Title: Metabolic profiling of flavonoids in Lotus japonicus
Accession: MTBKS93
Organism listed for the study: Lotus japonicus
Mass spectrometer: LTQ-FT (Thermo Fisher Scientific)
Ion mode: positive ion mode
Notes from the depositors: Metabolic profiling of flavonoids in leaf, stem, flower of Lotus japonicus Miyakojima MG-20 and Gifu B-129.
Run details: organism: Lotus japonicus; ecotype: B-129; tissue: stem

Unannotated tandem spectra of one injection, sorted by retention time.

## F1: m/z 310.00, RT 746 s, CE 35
m/z, abundance
282.90, 13
281.87, 100
280.93, 15
267.82, 70
246.90, 23
245.95, 81
244.97, 24
243.97, 28
203.90, 24
201.86, 16

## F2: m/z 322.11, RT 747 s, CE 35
m/z, abundance
304.91, 1
304.07, 5
232.94, 3
193.96, 8
192.96, 100
175.91, 12
174.95, 2
157.99, 5

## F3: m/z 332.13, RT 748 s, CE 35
m/z, abundance
315.10, 16
314.08, 100
290.85, 2
289.86, 2
287.00, 5
252.71, 1
170.02, 11
152.00, 8
136.04, 4
107.86, 3

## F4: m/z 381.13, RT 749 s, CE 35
m/z, abundance
364.01, 3
363.02, 6
362.74, 3
313.82, 11
312.79, 13
311.90, 100
220.07, 9
218.99, 84
201.98, 9
155.91, 3

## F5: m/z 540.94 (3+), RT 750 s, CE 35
m/z, abundance
737.72, 8
736.78, 75
736.19, 100
680.19, 7
525.49, 7
510.03, 10
509.70, 14
509.46, 16
491.40, 14
491.09, 11

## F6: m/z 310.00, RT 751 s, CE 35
m/z, abundance
281.93, 100
280.97, 17
267.87, 54
266.87, 12
246.96, 19
245.92, 75
244.92, 23
243.87, 29
203.92, 27
201.94, 14

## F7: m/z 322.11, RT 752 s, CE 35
m/z, abundance
304.96, 1
304.08, 6
232.90, 4
193.95, 7
192.96, 100
175.92, 11
174.96, 2
157.95, 5

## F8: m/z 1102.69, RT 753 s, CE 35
m/z, abundance
1084.67, 12
1084.42, 14
1083.50, 32
1044.36, 30
1043.37, 39
892.40, 15
666.13, 41
665.15, 100
647.25, 24
607.17, 16

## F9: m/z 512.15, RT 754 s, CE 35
m/z, abundance
494.04, 2
423.05, 2
384.01, 15
383.03, 100
224.92, 1

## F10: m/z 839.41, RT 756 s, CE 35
m/z, abundance
828.58, 62
821.82, 100
820.28, 53
819.99, 57
818.45, 48
776.27, 54
764.93, 86
743.04, 62
718.77, 49
603.16, 48

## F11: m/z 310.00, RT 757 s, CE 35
m/z, abundance
282.92, 11
281.92, 100
280.92, 13
267.82, 57
246.94, 17
245.92, 65
244.95, 17
243.94, 28
203.92, 20
201.92, 11

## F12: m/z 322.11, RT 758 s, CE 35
m/z, abundance
304.07, 6
233.00, 4
193.96, 8
192.93, 100
176.99, 1
175.92, 10
174.94, 2
157.88, 7

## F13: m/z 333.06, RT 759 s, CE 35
m/z, abundance
315.92, 12
314.87, 62
313.99, 8
303.09, 2
287.08, 5
271.08, 8
261.83, 9
260.86, 100
245.95, 4
245.00, 7

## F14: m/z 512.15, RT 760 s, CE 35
m/z, abundance
494.12, 2
493.88, 3
423.17, 1
422.91, 2
406.91, 1
384.05, 15
382.97, 100
363.95, 1

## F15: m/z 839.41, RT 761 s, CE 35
m/z, abundance
828.82, 51
765.96, 46
765.27, 75
764.78, 100
764.59, 58
700.32, 57
693.82, 44
692.99, 61
690.82, 71
583.22, 56

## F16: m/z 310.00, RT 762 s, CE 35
m/z, abundance
282.87, 12
281.86, 100
280.90, 11
267.87, 71
246.86, 17
245.92, 79
244.94, 20
243.96, 33
203.84, 20
201.81, 11

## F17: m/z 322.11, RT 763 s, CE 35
m/z, abundance
305.02, 1
303.95, 5
232.99, 4
193.95, 8
192.93, 100
176.00, 12
175.03, 3
157.90, 6

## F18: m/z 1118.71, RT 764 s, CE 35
m/z, abundance
1101.51, 100
1101.21, 73
1044.91, 16
1044.21, 22
1043.41, 25
996.55, 19
921.33, 23
861.61, 34
798.76, 13
609.27, 15

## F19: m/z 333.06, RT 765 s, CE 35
m/z, abundance
315.92, 23
314.91, 81
313.99, 10
287.02, 7
261.87, 9
260.88, 100
245.97, 4
244.99, 4
188.97, 3
170.01, 5

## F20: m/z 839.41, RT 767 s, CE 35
m/z, abundance
822.15, 36
819.81, 40
764.77, 100
764.10, 50
751.00, 36
741.23, 55
708.61, 49
708.31, 66
691.11, 36
645.91, 39

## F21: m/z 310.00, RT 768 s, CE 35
m/z, abundance
282.90, 12
281.90, 100
280.96, 13
267.90, 58
246.92, 16
245.98, 70
245.00, 22
244.01, 37
203.90, 19
201.93, 11

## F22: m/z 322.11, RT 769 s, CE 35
m/z, abundance
303.96, 7
233.00, 4
193.96, 7
192.95, 100
175.90, 11
174.87, 3
157.97, 5

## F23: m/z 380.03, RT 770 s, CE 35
m/z, abundance
362.82, 4
361.84, 5
360.85, 6
312.87, 15
311.87, 100
310.87, 41
309.87, 11
248.94, 2
218.94, 35
201.98, 5

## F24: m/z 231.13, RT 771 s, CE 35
m/z, abundance
211.94, 2
203.94, 7
202.91, 70
189.92, 2
186.04, 13
185.04, 100
157.04, 3
156.00, 22
128.05, 4
101.95, 3

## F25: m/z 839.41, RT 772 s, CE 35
m/z, abundance
821.95, 87
741.94, 75
740.13, 75
739.71, 64
708.22, 67
706.64, 66
691.96, 63
690.77, 71
583.18, 100
495.05, 61

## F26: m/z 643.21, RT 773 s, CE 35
m/z, abundance
624.07, 2
589.67, 1
544.74, 1
495.84, 2
375.94, 7
322.02, 100
303.94, 1
232.95, 2
214.86, 1
192.97, 8

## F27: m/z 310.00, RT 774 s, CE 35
m/z, abundance
290.94, 18
281.90, 100
280.92, 16
267.90, 65
246.92, 14
245.99, 66
245.02, 23
243.99, 36
209.05, 12
203.90, 21

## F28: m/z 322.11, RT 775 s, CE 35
m/z, abundance
304.04, 5
233.00, 4
193.99, 5
192.99, 100
175.91, 12
174.96, 3
157.96, 5

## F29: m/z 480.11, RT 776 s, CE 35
m/z, abundance
462.02, 1
461.66, 1
439.84, 2
437.86, 2
407.93, 1
333.88, 7
332.91, 100
314.96, 2
260.87, 4

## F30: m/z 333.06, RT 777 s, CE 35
m/z, abundance
315.94, 12
314.92, 61
314.12, 2
313.92, 2
261.83, 8
260.90, 100
245.89, 3
245.13, 1
189.01, 4
170.01, 2

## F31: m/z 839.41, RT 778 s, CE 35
m/z, abundance
829.72, 75
821.81, 52
820.68, 70
765.76, 60
765.29, 100
764.70, 97
764.33, 65
741.95, 74
708.91, 78
583.09, 51

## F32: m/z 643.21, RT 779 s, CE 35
m/z, abundance
626.09, 2
625.20, 3
624.91, 2
495.87, 4
495.64, 3
495.04, 3
494.64, 2
375.91, 15
321.99, 100
192.94, 8

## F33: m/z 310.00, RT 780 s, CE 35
m/z, abundance
290.98, 22
283.00, 15
281.92, 100
267.82, 67
246.92, 15
245.98, 68
244.99, 23
243.91, 28
203.90, 24
201.86, 14

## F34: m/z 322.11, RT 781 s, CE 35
m/z, abundance
305.03, 1
304.01, 6
232.90, 3
193.95, 7
192.93, 100
176.97, 1
175.95, 14
175.01, 3
157.90, 6

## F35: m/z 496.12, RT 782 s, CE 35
m/z, abundance
478.03, 8
477.78, 14
390.92, 7
367.97, 10
367.00, 94
348.95, 12
347.86, 7
323.10, 12
322.08, 100
192.95, 22

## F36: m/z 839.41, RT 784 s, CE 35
m/z, abundance
828.78, 68
821.78, 74
818.88, 66
817.63, 66
765.31, 65
708.76, 61
708.29, 90
692.69, 100
613.36, 65
581.23, 62

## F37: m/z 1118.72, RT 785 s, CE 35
m/z, abundance
1101.90, 26
1101.38, 100
1038.49, 22
1024.59, 15
996.64, 21
970.46, 17
956.21, 23
913.79, 18
824.60, 17
784.76, 17

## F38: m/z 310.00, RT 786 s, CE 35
m/z, abundance
282.92, 12
281.92, 100
281.00, 26
267.90, 65
246.99, 18
246.02, 73
244.99, 23
243.95, 33
203.92, 20
201.91, 9

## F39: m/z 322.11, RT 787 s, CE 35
m/z, abundance
304.05, 5
302.99, 5
302.80, 4
274.76, 13
258.87, 13
232.96, 3
193.98, 6
192.99, 100
175.89, 10
158.01, 6

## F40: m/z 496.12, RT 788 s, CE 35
m/z, abundance
477.93, 3
407.03, 2
367.97, 9
366.96, 63
348.93, 7
346.87, 4
322.98, 11
322.01, 100
302.90, 3
192.95, 18

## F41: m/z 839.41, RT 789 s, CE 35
m/z, abundance
765.18, 52
764.99, 78
710.94, 84
709.21, 98
708.31, 100
708.13, 54
706.76, 55
690.96, 51
689.87, 71
689.64, 51

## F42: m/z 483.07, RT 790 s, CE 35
m/z, abundance
465.99, 1
441.79, 5
440.85, 1
335.91, 6
334.92, 100
333.99, 3
272.83, 2
253.09, 4

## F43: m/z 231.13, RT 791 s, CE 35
m/z, abundance
203.99, 8
202.96, 70
186.01, 10
185.08, 100
174.09, 2
157.02, 2
156.00, 24
128.00, 4
101.91, 3

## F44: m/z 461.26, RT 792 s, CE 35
m/z, abundance
313.00, 1
298.96, 1
245.04, 1
232.00, 9
231.08, 100
203.01, 4
186.03, 1
185.09, 12
155.90, 1
154.06, 1

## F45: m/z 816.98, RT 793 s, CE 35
m/z, abundance
533.92, 12
441.86, 42
440.89, 17
439.90, 100
438.92, 10
437.92, 39
347.82, 7
345.86, 15
343.83, 10
241.99, 9

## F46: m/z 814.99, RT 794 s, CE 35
m/z, abundance
533.89, 14
531.75, 10
441.82, 20
440.89, 11
439.89, 100
438.86, 14
437.96, 91
345.87, 15
343.85, 14
241.90, 10

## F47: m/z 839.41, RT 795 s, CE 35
m/z, abundance
820.24, 63
765.24, 47
764.72, 79
763.67, 54
754.73, 53
740.91, 47
708.72, 63
708.36, 66
691.79, 100
689.77, 59

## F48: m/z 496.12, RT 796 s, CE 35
m/z, abundance
407.09, 2
406.85, 2
367.95, 9
367.00, 79
348.96, 2
323.03, 12
322.07, 100
192.95, 22
175.89, 3
157.95, 2

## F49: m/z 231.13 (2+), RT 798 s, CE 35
m/z, abundance
204.00, 9
203.00, 76
186.00, 10
184.99, 100
173.96, 1
157.03, 2
156.00, 24
128.02, 2
127.86, 2
101.98, 2

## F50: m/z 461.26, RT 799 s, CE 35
m/z, abundance
331.01, 1
299.08, 1
298.87, 1
232.01, 9
231.00, 100
203.04, 3
186.00, 1
185.03, 14
155.94, 2
154.03, 1

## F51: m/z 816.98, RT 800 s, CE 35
m/z, abundance
533.93, 13
531.91, 6
441.87, 40
440.86, 16
439.85, 100
438.87, 11
437.91, 48
345.83, 15
343.89, 10
241.96, 8

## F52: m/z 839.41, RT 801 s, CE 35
m/z, abundance
822.31, 64
765.23, 70
765.12, 100
764.74, 73
764.59, 58
752.18, 48
706.31, 50
652.68, 48
651.14, 50
650.99, 84

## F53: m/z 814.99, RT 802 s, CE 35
m/z, abundance
533.82, 14
531.83, 9
441.86, 22
440.90, 8
440.71, 8
439.83, 100
438.87, 14
437.91, 84
345.95, 14
343.83, 18

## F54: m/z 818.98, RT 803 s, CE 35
m/z, abundance
533.90, 19
443.99, 23
442.99, 23
441.89, 92
440.97, 22
440.74, 22
439.85, 100
437.77, 23
347.89, 21
345.92, 20

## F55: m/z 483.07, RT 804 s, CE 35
m/z, abundance
465.89, 2
459.35, 1
442.90, 2
441.90, 7
440.90, 3
439.92, 1
335.92, 6
334.87, 100
274.01, 2
272.88, 3

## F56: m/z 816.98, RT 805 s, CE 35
m/z, abundance
533.95, 13
533.71, 8
441.87, 47
440.84, 15
439.87, 100
438.89, 9
437.91, 48
345.86, 17
343.79, 10
241.88, 9

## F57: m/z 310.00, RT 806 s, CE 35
m/z, abundance
282.93, 14
281.93, 100
280.91, 15
267.82, 61
246.97, 17
245.96, 69
244.96, 24
243.96, 27
203.95, 27
201.91, 9

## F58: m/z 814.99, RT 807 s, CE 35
m/z, abundance
533.86, 15
531.93, 15
441.90, 27
440.92, 12
439.91, 100
438.99, 13
438.83, 13
437.92, 89
345.83, 16
343.87, 18

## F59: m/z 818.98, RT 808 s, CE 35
m/z, abundance
535.90, 15
533.87, 15
443.88, 17
442.89, 13
441.92, 96
440.92, 25
439.87, 100
437.83, 20
347.85, 16
345.91, 18

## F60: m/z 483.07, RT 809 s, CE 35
m/z, abundance
466.05, 2
442.99, 1
441.87, 6
440.88, 2
335.96, 6
334.92, 100
274.00, 2
272.86, 2

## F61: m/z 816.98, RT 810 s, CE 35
m/z, abundance
533.86, 16
441.89, 42
440.91, 14
439.90, 100
438.89, 7
437.92, 35
347.86, 7
345.87, 14
343.91, 10
241.95, 8

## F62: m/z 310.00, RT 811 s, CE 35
m/z, abundance
282.92, 12
281.91, 100
267.82, 53
246.92, 15
245.99, 64
244.91, 20
243.94, 26
209.00, 12
203.98, 16
201.95, 11

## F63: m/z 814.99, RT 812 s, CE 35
m/z, abundance
533.86, 13
531.87, 11
457.59, 8
441.82, 22
440.87, 11
439.89, 100
438.90, 16
437.92, 72
345.88, 17
343.86, 12

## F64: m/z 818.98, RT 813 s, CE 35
m/z, abundance
535.95, 10
533.93, 12
443.86, 16
442.89, 14
441.90, 87
440.90, 18
439.91, 100
437.92, 22
347.90, 13
345.87, 16

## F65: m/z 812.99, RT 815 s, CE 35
m/z, abundance
802.78, 36
737.72, 24
737.26, 61
736.79, 20
680.85, 28
680.68, 24
680.19, 18
439.84, 68
437.92, 100
343.83, 18

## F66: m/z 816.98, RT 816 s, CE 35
m/z, abundance
533.82, 15
441.91, 56
440.92, 21
439.91, 100
438.94, 13
438.74, 10
437.87, 36
347.79, 13
345.92, 20
343.96, 11

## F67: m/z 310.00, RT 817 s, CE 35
m/z, abundance
282.94, 12
281.93, 100
280.98, 11
267.80, 51
246.92, 13
245.92, 51
244.96, 16
243.92, 28
203.91, 19
201.94, 10

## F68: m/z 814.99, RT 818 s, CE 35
m/z, abundance
533.90, 16
531.84, 11
441.91, 22
440.86, 13
439.91, 100
438.96, 14
437.92, 76
345.77, 20
343.86, 16
242.00, 9

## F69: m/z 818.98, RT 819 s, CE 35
m/z, abundance
535.84, 10
533.82, 13
443.87, 21
442.84, 11
441.91, 95
440.91, 19
439.92, 100
437.92, 21
347.82, 14
345.87, 18

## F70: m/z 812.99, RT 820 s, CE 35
m/z, abundance
802.77, 43
737.80, 31
737.23, 100
736.70, 29
736.37, 19
680.81, 40
680.18, 23
439.91, 68
437.92, 98
343.88, 18

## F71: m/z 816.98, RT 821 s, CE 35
m/z, abundance
533.95, 12
533.75, 10
457.53, 11
441.87, 44
440.81, 15
439.79, 100
437.87, 42
347.92, 11
345.96, 16
343.88, 11

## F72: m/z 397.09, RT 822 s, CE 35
m/z, abundance
379.82, 9
353.91, 2
335.91, 9
334.91, 3
308.96, 4
291.92, 12
249.87, 1
247.94, 2
210.00, 100
165.96, 2

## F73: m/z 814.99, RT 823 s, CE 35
m/z, abundance
533.86, 14
531.90, 12
441.91, 24
440.84, 10
439.85, 100
438.85, 13
437.91, 96
345.93, 16
343.88, 15
242.03, 12

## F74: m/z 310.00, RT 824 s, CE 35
m/z, abundance
282.88, 10
281.89, 100
280.90, 11
267.87, 64
246.92, 17
245.92, 64
245.00, 20
243.96, 30
203.86, 21
201.90, 13

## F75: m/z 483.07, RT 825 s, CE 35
m/z, abundance
465.94, 2
458.57, 1
442.87, 3
441.83, 16
440.86, 6
439.77, 1
335.91, 7
334.92, 100
273.98, 1
272.96, 3

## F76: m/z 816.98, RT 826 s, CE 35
m/z, abundance
533.87, 13
457.67, 7
441.89, 37
440.76, 17
439.86, 100
438.90, 8
437.90, 30
345.94, 15
343.89, 9
343.74, 9

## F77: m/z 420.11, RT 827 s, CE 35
m/z, abundance
402.10, 4
398.92, 9
364.00, 11
363.00, 100
345.03, 16
286.08, 10
245.04, 5
244.00, 53
231.91, 9
186.95, 5

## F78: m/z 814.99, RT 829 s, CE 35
m/z, abundance
534.13, 10
533.90, 10
441.87, 27
440.96, 13
439.86, 100
438.85, 20
437.92, 97
345.82, 13
343.90, 16
242.00, 10

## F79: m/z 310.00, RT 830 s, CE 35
m/z, abundance
290.81, 23
282.92, 12
281.92, 100
267.82, 62
246.92, 15
245.95, 54
244.92, 18
243.95, 30
203.91, 22
201.87, 13

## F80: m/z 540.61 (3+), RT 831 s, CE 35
m/z, abundance
737.20, 33
736.75, 84
736.26, 100
679.69, 6
525.46, 9
509.47, 8
491.86, 7
491.32, 15
491.00, 12
349.00, 8

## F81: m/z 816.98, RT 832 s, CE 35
m/z, abundance
533.91, 10
531.93, 7
441.88, 32
440.82, 15
439.82, 100
438.86, 9
437.89, 33
347.87, 7
345.92, 14
343.86, 7

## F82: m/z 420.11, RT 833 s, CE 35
m/z, abundance
402.13, 5
401.92, 4
383.90, 3
364.02, 12
362.99, 100
345.04, 12
303.03, 4
286.03, 6
244.02, 40
186.93, 5

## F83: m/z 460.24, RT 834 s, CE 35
m/z, abundance
443.15, 14
442.19, 36
385.07, 16
332.08, 14
331.05, 100
314.10, 13
313.07, 31
286.00, 14
269.10, 7
268.04, 37

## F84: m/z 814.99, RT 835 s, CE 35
m/z, abundance
618.95, 8
533.87, 13
531.85, 8
441.84, 17
440.86, 9
439.91, 100
438.87, 11
437.88, 65
345.87, 16
343.84, 16

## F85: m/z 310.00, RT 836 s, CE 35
m/z, abundance
282.91, 12
281.91, 100
280.95, 13
267.90, 61
246.98, 17
245.98, 63
245.00, 21
243.99, 32
203.87, 28
176.88, 11

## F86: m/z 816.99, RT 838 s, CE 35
m/z, abundance
533.90, 17
531.90, 8
457.42, 8
441.92, 40
440.89, 13
439.91, 100
437.95, 33
345.83, 18
343.84, 9
242.01, 9

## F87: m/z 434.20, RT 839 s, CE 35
m/z, abundance
345.06, 2
343.95, 4
316.96, 6
314.98, 9
232.00, 5
182.99, 3
182.00, 100
164.98, 15
146.99, 5
136.04, 6

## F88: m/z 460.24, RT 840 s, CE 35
m/z, abundance
443.20, 13
442.18, 34
403.17, 9
385.13, 17
332.11, 19
331.14, 100
314.07, 14
313.05, 33
285.97, 15
268.02, 46

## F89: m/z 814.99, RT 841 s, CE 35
m/z, abundance
619.09, 12
533.77, 11
531.83, 12
441.82, 25
440.85, 16
439.82, 100
438.83, 17
437.90, 100
345.90, 21
343.89, 20

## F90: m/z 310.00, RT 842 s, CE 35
m/z, abundance
281.91, 100
280.92, 11
267.83, 55
246.92, 14
245.95, 56
244.96, 17
243.92, 30
208.95, 10
203.95, 23
201.88, 11

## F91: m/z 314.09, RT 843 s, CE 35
m/z, abundance
305.57, 69
305.00, 15
282.51, 31
276.52, 22
271.87, 11
249.99, 11
249.49, 85
247.01, 11
240.50, 26
129.91, 100

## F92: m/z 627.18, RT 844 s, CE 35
m/z, abundance
610.13, 5
609.86, 4
609.09, 20
498.97, 18
498.04, 100
479.94, 4
441.82, 2
439.96, 2
370.01, 14
369.01, 89

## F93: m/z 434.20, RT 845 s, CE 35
m/z, abundance
354.01, 5
343.97, 8
316.96, 3
231.94, 4
183.05, 5
182.82, 5
181.92, 100
164.97, 21
146.92, 5
135.98, 8

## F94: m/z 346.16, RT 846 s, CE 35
m/z, abundance
306.95, 2
305.95, 3
303.05, 1
285.09, 11
272.00, 2
232.01, 11
231.01, 100
189.08, 2
170.96, 2
128.03, 2

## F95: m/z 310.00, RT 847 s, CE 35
m/z, abundance
282.88, 11
281.91, 100
280.89, 12
267.90, 58
246.95, 15
245.92, 58
244.95, 21
243.94, 25
203.82, 21
201.89, 14

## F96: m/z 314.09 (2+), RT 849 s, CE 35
m/z, abundance
498.08, 66
368.96, 95
306.05, 22
305.55, 75
304.99, 20
282.54, 31
276.45, 19
249.91, 20
249.55, 87
129.92, 100

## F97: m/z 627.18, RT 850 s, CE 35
m/z, abundance
610.06, 7
609.10, 24
538.00, 2
499.05, 16
498.04, 100
480.07, 5
479.84, 3
408.90, 2
370.00, 14
369.02, 87

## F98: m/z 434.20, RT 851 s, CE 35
m/z, abundance
343.96, 2
183.05, 4
181.99, 100
164.99, 16
147.01, 5
135.99, 6

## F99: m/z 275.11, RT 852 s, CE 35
m/z, abundance
257.95, 100
257.10, 72
256.04, 47
253.58, 60
232.90, 43
230.99, 41
229.96, 81
229.14, 63
228.99, 92
184.97, 57

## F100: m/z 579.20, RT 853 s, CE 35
m/z, abundance
548.99, 4
544.18, 4
543.10, 6
398.93, 5
398.65, 4
397.87, 78
379.70, 35
367.17, 4
305.95, 6
305.01, 100
